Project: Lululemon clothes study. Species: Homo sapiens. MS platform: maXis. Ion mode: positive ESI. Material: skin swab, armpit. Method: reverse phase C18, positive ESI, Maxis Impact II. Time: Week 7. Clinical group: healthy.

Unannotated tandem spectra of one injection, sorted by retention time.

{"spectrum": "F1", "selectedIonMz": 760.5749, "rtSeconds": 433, "ms2": [[760.578, 100], [133.086, 12], [177.113, 9], [89.062, 9], [184.075, 8], [221.138, 6], [88.051, 6], [285.284, 6], [500.212, 6], [241.252, 6], [398.832, 6], [744.551, 6], [141.162, 5], [286.282, 5]]}

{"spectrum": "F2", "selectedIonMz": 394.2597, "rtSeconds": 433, "ms2": [[394.265, 100], [166.094, 65], [221.038, 57], [237.046, 54], [326.163, 54], [154.082, 49], [161.076, 46], [235.046, 44], [357.231, 43], [99.116, 41], [112.116, 40], [257.184, 38], [121.108, 37], [311.155, 37]]}

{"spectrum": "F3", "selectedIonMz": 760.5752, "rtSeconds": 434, "ms2": [[760.576, 100], [133.085, 37], [744.544, 33], [743.560, 32], [192.157, 29], [659.391, 29], [177.115, 28], [329.310, 28], [87.047, 27], [171.123, 27], [227.054, 27], [265.165, 27], [509.263, 27], [221.137, 26]]}

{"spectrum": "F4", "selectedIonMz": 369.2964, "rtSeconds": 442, "ms2": [[369.298, 100], [109.102, 7], [184.073, 4], [303.183, 3], [365.400, 3], [364.837, 2]]}

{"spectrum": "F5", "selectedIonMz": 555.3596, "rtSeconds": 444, "ms2": [[555.363, 100], [183.099, 38], [477.254, 38], [511.324, 34], [337.247, 32], [340.278, 32], [97.102, 31], [333.985, 31], [358.253, 30], [537.416, 30], [552.885, 30], [223.131, 27], [233.098, 27], [262.190, 27]]}

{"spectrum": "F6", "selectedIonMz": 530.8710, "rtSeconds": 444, "ms2": [[177.113, 100], [133.085, 92], [522.860, 51], [141.167, 49], [89.058, 44], [315.243, 42], [528.419, 40], [267.242, 35], [277.987, 34], [377.239, 34], [267.183, 33], [299.302, 33], [305.156, 31], [524.298, 31]]}

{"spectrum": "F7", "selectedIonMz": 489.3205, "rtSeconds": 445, "ms2": [[489.322, 100], [89.060, 13], [486.849, 7], [276.142, 7], [293.234, 6], [487.342, 6], [125.135, 6], [155.100, 6], [331.192, 6], [151.154, 6], [211.246, 6], [272.206, 6], [315.232, 6], [232.126, 5]]}

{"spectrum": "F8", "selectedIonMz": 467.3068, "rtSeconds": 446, "ms2": [[467.308, 100], [133.087, 19], [387.194, 17], [283.184, 16], [95.049, 15], [141.167, 15], [264.164, 15], [174.148, 15], [351.197, 14], [456.310, 14], [254.140, 14], [464.287, 14], [207.170, 13], [177.112, 13]]}

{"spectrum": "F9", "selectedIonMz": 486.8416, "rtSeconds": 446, "ms2": [[133.087, 100], [481.260, 60], [478.321, 59], [276.163, 58], [479.837, 54], [232.129, 50], [377.211, 48], [89.058, 46], [111.113, 46], [373.210, 46], [90.049, 45], [97.104, 44], [486.840, 43], [85.094, 41]]}

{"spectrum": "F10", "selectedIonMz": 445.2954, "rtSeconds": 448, "ms2": [[445.295, 100], [177.110, 19], [329.686, 17], [89.059, 16], [434.311, 15], [283.187, 14], [133.083, 14], [329.191, 13], [239.151, 13], [188.104, 12], [123.122, 12], [340.205, 11], [221.148, 11], [443.355, 11]]}

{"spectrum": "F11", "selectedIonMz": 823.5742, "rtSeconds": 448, "ms2": [[823.577, 100], [381.035, 2], [463.340, 2], [819.616, 2], [435.342, 2], [366.178, 2], [564.318, 2], [549.248, 2], [271.107, 1], [607.727, 1], [820.623, 1], [420.231, 1], [420.276, 1], [479.258, 1]]}

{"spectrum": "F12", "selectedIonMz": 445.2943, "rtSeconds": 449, "ms2": [[445.298, 100], [85.101, 10], [298.168, 10], [133.087, 9], [329.698, 8], [443.308, 7], [329.198, 6], [293.228, 6], [89.061, 6], [127.147, 5], [443.345, 5], [442.803, 5], [90.062, 5], [189.042, 5]]}

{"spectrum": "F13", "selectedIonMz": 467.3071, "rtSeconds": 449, "ms2": [[465.362, 100], [385.226, 92], [394.328, 80], [254.147, 77], [309.121, 77], [351.702, 77], [449.378, 77], [464.790, 75], [393.213, 73], [289.154, 70], [422.246, 62], [177.075, 60], [144.049, 57], [456.324, 57]]}

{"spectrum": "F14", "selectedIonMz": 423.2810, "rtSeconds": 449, "ms2": [[423.281, 100], [420.288, 26], [177.120, 24], [357.138, 20], [298.259, 19], [239.145, 16], [373.158, 16], [178.116, 16], [195.084, 15], [308.184, 15], [327.200, 15], [364.180, 15], [415.099, 15], [173.136, 15]]}

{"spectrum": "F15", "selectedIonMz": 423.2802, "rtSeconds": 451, "ms2": [[423.282, 100], [109.096, 27], [405.318, 27], [287.152, 22], [315.155, 22], [410.184, 22], [86.095, 21], [89.058, 20], [380.367, 19], [261.131, 17], [327.200, 17], [107.084, 17], [177.111, 17], [262.216, 17]]}

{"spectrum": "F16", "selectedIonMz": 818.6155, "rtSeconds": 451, "ms2": [[818.617, 100], [133.086, 43], [801.592, 33], [335.122, 18], [592.023, 18], [251.026, 17], [343.318, 17], [129.147, 16], [87.047, 15], [177.134, 15], [465.276, 15], [625.341, 15], [779.562, 15], [552.417, 14]]}

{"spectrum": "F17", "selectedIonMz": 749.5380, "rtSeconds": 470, "ms2": [[749.535, 100], [746.558, 10], [423.346, 7], [117.090, 6], [259.036, 6], [502.713, 6], [395.066, 5], [629.461, 5], [745.580, 5], [449.858, 5], [595.276, 5], [169.121, 5], [746.598, 5], [630.449, 5]]}

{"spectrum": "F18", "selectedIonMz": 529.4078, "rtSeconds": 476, "ms2": [[529.408, 100], [248.097, 10], [456.545, 9], [506.248, 9], [204.134, 8], [298.187, 8], [358.966, 7], [261.098, 6], [527.344, 6], [367.120, 6], [490.828, 6], [390.072, 5], [435.326, 5], [426.336, 5]]}

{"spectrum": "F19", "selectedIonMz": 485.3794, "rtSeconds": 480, "ms2": [[485.381, 100], [117.091, 8], [173.157, 4], [115.109, 4], [83.027, 4], [262.070, 4], [133.103, 4], [483.361, 3], [81.025, 3], [482.357, 3], [289.241, 3], [404.904, 3], [429.300, 3], [342.769, 3]]}

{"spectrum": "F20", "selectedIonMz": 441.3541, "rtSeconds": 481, "ms2": [[441.354, 100], [439.506, 19], [438.501, 12], [162.911, 11], [137.100, 11], [396.814, 10], [439.356, 10], [394.216, 10], [173.138, 9], [404.747, 9], [426.347, 9], [405.357, 8], [184.895, 8], [340.314, 7]]}

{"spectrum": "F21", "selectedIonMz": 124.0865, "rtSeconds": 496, "ms2": [[124.087, 100], [123.086, 32]]}

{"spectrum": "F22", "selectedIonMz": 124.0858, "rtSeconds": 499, "ms2": [[124.086, 100], [78.975, 16]]}

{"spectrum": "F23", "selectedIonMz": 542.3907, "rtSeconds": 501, "ms2": [[173.156, 100], [115.111, 75], [115.156, 30], [233.175, 28], [429.283, 28], [389.250, 25], [101.091, 24], [487.328, 23], [81.033, 23], [117.092, 23], [272.200, 23], [311.190, 23], [174.156, 21], [291.214, 21]]}

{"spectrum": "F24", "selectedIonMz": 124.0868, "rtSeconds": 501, "ms2": [[124.086, 100], [123.091, 52]]}

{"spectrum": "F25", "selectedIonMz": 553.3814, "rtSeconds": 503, "ms2": [[553.379, 100], [173.152, 23], [115.111, 20], [231.192, 16], [550.619, 15], [214.117, 15], [87.041, 11], [245.072, 10], [537.418, 10], [534.426, 10], [551.151, 10], [332.210, 10], [542.378, 10], [551.404, 10]]}

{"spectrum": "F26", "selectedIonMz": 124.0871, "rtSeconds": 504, "ms2": [[124.086, 100], [123.051, 20], [124.036, 17], [124.112, 15]]}

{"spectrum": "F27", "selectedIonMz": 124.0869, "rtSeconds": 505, "ms2": [[124.087, 100], [123.093, 14]]}

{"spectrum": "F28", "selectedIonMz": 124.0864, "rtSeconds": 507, "ms2": [[124.087, 100], [124.047, 16], [123.091, 10], [124.269, 8]]}

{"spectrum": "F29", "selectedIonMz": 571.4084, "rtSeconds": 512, "ms2": [[173.153, 100], [115.110, 66], [231.194, 38], [117.090, 33], [175.132, 28], [429.282, 18], [233.178, 18], [301.210, 15], [233.244, 15], [101.100, 14], [284.815, 14], [176.151, 12], [177.149, 12], [536.972, 12]]}

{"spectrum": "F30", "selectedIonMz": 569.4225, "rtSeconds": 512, "ms2": [[117.091, 100], [173.151, 68], [115.111, 53], [289.211, 29], [175.140, 29], [81.033, 26], [536.981, 26], [101.097, 24], [115.077, 24], [234.186, 24], [359.271, 24], [485.357, 24], [175.163, 23], [231.195, 23]]}

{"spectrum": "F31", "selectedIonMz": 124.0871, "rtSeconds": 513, "ms2": [[124.087, 100], [107.051, 17]]}

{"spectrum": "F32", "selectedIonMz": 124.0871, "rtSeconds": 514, "ms2": [[124.085, 100], [83.058, 13]]}

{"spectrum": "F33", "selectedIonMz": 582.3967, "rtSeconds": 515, "ms2": [[582.398, 100], [272.215, 29], [231.183, 27], [173.151, 25], [522.596, 20], [243.171, 19], [255.153, 19], [135.105, 18], [311.217, 17], [559.675, 17], [115.113, 16], [563.384, 16], [162.909, 15], [183.066, 15]]}

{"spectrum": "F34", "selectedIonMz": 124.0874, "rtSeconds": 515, "ms2": [[124.086, 100], [74.972, 14]]}

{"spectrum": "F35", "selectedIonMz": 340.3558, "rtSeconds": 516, "ms2": [[340.354, 100], [307.274, 26], [338.098, 25]]}

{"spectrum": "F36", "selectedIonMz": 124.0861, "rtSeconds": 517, "ms2": [[124.086, 100], [124.031, 18], [123.108, 16]]}

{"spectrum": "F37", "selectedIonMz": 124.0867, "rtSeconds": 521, "ms2": [[124.087, 100], [106.074, 11]]}

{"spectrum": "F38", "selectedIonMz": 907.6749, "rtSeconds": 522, "ms2": [[907.665, 100], [269.135, 26], [638.499, 25], [850.262, 25], [738.559, 23], [387.165, 21], [355.062, 19], [487.259, 19], [577.343, 19], [733.632, 18], [905.717, 18], [566.541, 18], [743.569, 18], [696.475, 17]]}

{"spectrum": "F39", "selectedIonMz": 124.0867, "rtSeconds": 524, "ms2": [[124.088, 100], [93.955, 11]]}

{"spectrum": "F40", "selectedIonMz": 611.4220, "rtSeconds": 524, "ms2": [[611.422, 100], [608.764, 13], [173.154, 13], [609.464, 11], [487.326, 10], [95.086, 9], [272.167, 9], [291.158, 9], [115.129, 9], [101.075, 8], [243.173, 8], [81.032, 8], [234.197, 8], [272.703, 7]]}

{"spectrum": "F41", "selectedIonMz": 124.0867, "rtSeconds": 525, "ms2": [[124.087, 100], [83.060, 5]]}

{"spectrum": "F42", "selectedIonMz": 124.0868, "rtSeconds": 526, "ms2": [[124.087, 100], [83.052, 6]]}

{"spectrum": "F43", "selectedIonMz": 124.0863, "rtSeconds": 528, "ms2": [[124.086, 100], [124.038, 12], [124.056, 10], [123.971, 8], [124.111, 7]]}

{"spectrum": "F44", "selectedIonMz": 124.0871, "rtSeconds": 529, "ms2": [[124.087, 100], [75.944, 5]]}

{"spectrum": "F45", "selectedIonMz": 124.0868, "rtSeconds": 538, "ms2": [[124.087, 100], [98.855, 11]]}

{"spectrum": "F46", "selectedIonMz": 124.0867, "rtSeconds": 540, "ms2": [[124.087, 100], [123.093, 41], [124.114, 9], [124.039, 7], [123.153, 4]]}

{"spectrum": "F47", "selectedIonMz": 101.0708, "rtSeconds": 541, "ms2": [[101.071, 100]]}

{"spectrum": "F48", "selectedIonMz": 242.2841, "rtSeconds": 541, "ms2": [[146.162, 100]]}

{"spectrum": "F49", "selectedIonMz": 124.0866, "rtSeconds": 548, "ms2": [[124.087, 100], [93.872, 5]]}

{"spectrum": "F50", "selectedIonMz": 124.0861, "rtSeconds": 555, "ms2": [[124.085, 100], [123.062, 10], [123.092, 10], [124.038, 9]]}

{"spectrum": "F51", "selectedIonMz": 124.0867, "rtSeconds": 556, "ms2": [[124.086, 100], [123.092, 18], [124.129, 9], [124.037, 8], [124.158, 5]]}

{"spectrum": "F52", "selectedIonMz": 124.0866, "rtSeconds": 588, "ms2": [[124.087, 100], [107.061, 10]]}

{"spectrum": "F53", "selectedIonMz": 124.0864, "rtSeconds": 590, "ms2": [[124.087, 100], [124.037, 17], [123.963, 14], [123.093, 13], [122.879, 11], [123.151, 6]]}

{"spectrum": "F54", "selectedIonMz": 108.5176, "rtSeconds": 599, "ms2": [[98.014, 100], [89.962, 71], [104.078, 33], [90.953, 32], [81.920, 21]]}

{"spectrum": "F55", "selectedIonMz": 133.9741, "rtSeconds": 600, "ms2": [[133.976, 100], [115.967, 40], [116.965, 28], [131.973, 26], [113.963, 24], [117.934, 23], [117.962, 23], [115.944, 22], [89.943, 19]]}
